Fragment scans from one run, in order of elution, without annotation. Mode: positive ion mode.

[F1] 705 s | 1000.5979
86.0970 141
124.9998 98
184.0732 999
806.5684 330
807.5716 75

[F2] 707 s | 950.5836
86.0970 156
124.9999 98
184.0733 999
185.0772 21
756.5530 284
757.5571 51

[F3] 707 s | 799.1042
92.0188 48
92.0246 39
184.0737 109
217.0178 999
411.0464 315

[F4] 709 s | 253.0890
59.0612 999
92.0230 68
108.9269 380
116.9682 512
126.9370 52
132.9629 120
150.9556 50
150.9734 20
168.9840 288
195.0360 452
211.0311 32

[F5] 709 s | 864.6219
60.0815 31
86.0970 149
92.0181 21
92.0242 43
124.9999 104
184.0732 999
806.5671 175
807.5648 37

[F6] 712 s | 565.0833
89.0602 48
116.9682 600
118.9837 33
133.0861 27
134.9783 23
159.0151 31
184.8559 30
192.8979 23
195.0360 999
196.0388 27
268.9495 67
310.9960 62
329.0067 83
353.0452 33
371.0540 679
372.0569 30

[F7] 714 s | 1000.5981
86.0969 161
124.9998 100
184.0731 999
806.5684 287
807.5717 55

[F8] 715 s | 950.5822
86.0970 175
124.9998 89
184.0732 999
756.5528 307
757.5574 54

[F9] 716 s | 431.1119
116.9682 999
134.9786 101
152.9894 31
165.0906 124
166.0945 53
195.0361 932
196.0396 21
237.0826 692
238.0852 25

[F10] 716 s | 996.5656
71.0736 40
86.0970 243
92.0215 25
95.0862 23
146.9816 372
313.2744 41
597.4806 23
619.4698 413
620.4711 42
743.4630 131
802.5352 999
803.5381 175

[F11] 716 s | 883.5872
86.0970 156
125.0001 89
184.0732 999
689.5567 152
690.5677 23

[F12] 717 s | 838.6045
60.0816 33
86.0970 170
92.0225 28
124.9996 76
184.0732 999
185.0767 23
780.5542 133
781.5512 29

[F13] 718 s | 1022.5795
81.0704 40
86.0970 244
91.0546 41
92.0628 46
95.0859 50
105.0704 21
146.9816 434
337.2731 47
623.5018 40
645.4849 412
646.4869 75
769.4791 93
828.5505 999
829.5528 211

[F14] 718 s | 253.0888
59.0612 999
92.0245 28
108.9269 537
116.9682 609
126.9372 110
132.9631 187
150.9553 32
168.9839 418
193.0027 71
195.0360 530
211.0309 27

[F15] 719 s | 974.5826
86.0969 160
124.9998 100
184.0731 999
780.5527 296
781.5556 57

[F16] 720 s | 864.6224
60.0815 23
86.0970 180
92.0225 42
125.0000 72
184.0732 999
806.5674 138
807.5678 23

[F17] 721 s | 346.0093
56.0625 48
60.9992 46
70.0659 93
89.0602 88
90.8582 54
92.0217 489
112.0999 983
120.0804 53
158.0133 74
172.0296 232
186.0453 71
212.0257 79
217.0273 339
243.0061 82
248.0085 73
258.0289 344
302.0192 999
346.0094 316

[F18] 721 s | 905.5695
71.0735 34
79.0607 36
86.0970 357
146.9815 281
488.4821 28
528.4748 624
529.4763 85
652.4706 270
653.4684 24
711.4131 28
711.5403 999
712.5386 169

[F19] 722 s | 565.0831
89.0602 49
92.0216 24
116.9681 628
118.9837 34
133.0856 24
134.9788 23
159.0150 29
184.8557 32
192.8976 21
195.0359 999
196.0397 30
268.9493 58
310.9961 62
329.0074 86
371.0540 705
372.0568 42

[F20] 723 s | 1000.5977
86.0970 181
125.0000 98
184.0732 999
185.0776 22
806.5684 316
807.5682 50

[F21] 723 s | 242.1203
55.0601 15
58.0663 20
92.0241 63
98.9757 131
106.0655 311
109.1010 23
116.9860 48
170.9250 19
201.0437 26
214.0882 36
242.1201 999

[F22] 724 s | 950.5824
86.0970 169
124.9998 94
184.0732 999
756.5532 267
757.5548 48

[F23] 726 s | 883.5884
86.0969 164
124.9999 84
184.0732 999
185.0766 23
283.0190 25
689.5578 143
690.5568 21

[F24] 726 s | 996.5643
71.0733 21
71.0861 28
81.0704 23
86.0969 277
91.0547 33
95.0860 33
146.9817 411
184.0730 39
313.2745 22
619.4676 322
620.4690 32
743.4600 94
744.4696 24
768.9279 21
802.5335 999
803.5392 178
920.3284 21
940.1309 26

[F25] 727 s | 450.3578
57.0706 72
59.0612 220
60.0816 999
71.0861 92
85.1018 28
89.0605 28
92.0216 119
149.0235 336
150.0269 54
167.0343 27

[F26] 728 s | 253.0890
59.0612 999
92.0214 28
108.9269 335
116.9682 482
126.9372 63
132.9630 105
150.9555 32
168.9838 199
195.0361 435

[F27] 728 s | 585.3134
73.0289 41
89.0603 35
116.9682 757
184.0734 115
195.0360 999

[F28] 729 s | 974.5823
86.0970 170
92.0195 33
124.9998 85
146.9816 44
184.0733 999
779.5396 42
780.5525 324
781.5554 57

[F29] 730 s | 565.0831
89.0602 38
116.9681 620
118.9838 41
133.0858 23
134.9787 30
159.0148 31
184.8558 41
192.8971 20
195.0359 999
196.0394 29
268.9497 59
310.9961 51
329.0068 97
353.0446 30
371.0539 737
372.0573 41

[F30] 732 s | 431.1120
92.0210 58
116.9682 999
134.9788 68
165.0909 45
195.0360 759
237.0828 662

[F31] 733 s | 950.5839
86.0970 162
124.9999 102
184.0733 999
185.0768 23
756.5535 285
757.5571 45

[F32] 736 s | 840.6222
86.0970 159
92.0216 23
124.9999 80
184.0732 999
185.0765 23
782.5684 175
783.5690 29

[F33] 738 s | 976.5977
86.0970 166
124.9999 95
184.0732 999
782.5688 286
783.5720 43

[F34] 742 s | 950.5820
86.0970 158
124.9999 88
184.0732 999
756.5533 253
757.5568 49

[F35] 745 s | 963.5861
86.0970 172
124.9998 105
184.0732 999
185.0769 76
768.5528 194
769.5555 122

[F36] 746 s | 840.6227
60.0815 39
86.0970 162
124.9998 80
184.0731 999
782.5687 172
783.5715 30

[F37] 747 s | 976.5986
86.0970 165
124.9999 94
184.0732 999
782.5685 293
783.5712 53

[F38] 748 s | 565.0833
89.0603 41
116.9682 597
118.9837 40
134.9786 24
159.0149 29
184.8558 33
192.8977 26
195.0360 999
196.0393 24
268.9497 65
310.9961 59
329.0071 100
353.0437 32
371.0541 695
372.0571 40

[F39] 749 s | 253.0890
59.0612 999
92.0184 21
92.0246 32
108.9269 415
116.9682 540
126.9372 78
132.9631 141
150.9558 41
168.9840 277
195.0360 436
211.0317 42

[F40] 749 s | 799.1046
86.0971 27
146.9811 20
184.0741 121
217.0179 999
292.1905 22
411.0468 239
549.6284 20

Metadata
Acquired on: Q-Exactive MS
Study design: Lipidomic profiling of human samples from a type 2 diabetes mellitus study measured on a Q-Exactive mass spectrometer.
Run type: pooled QC
Data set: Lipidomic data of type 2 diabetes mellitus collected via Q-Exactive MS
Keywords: metabolomics
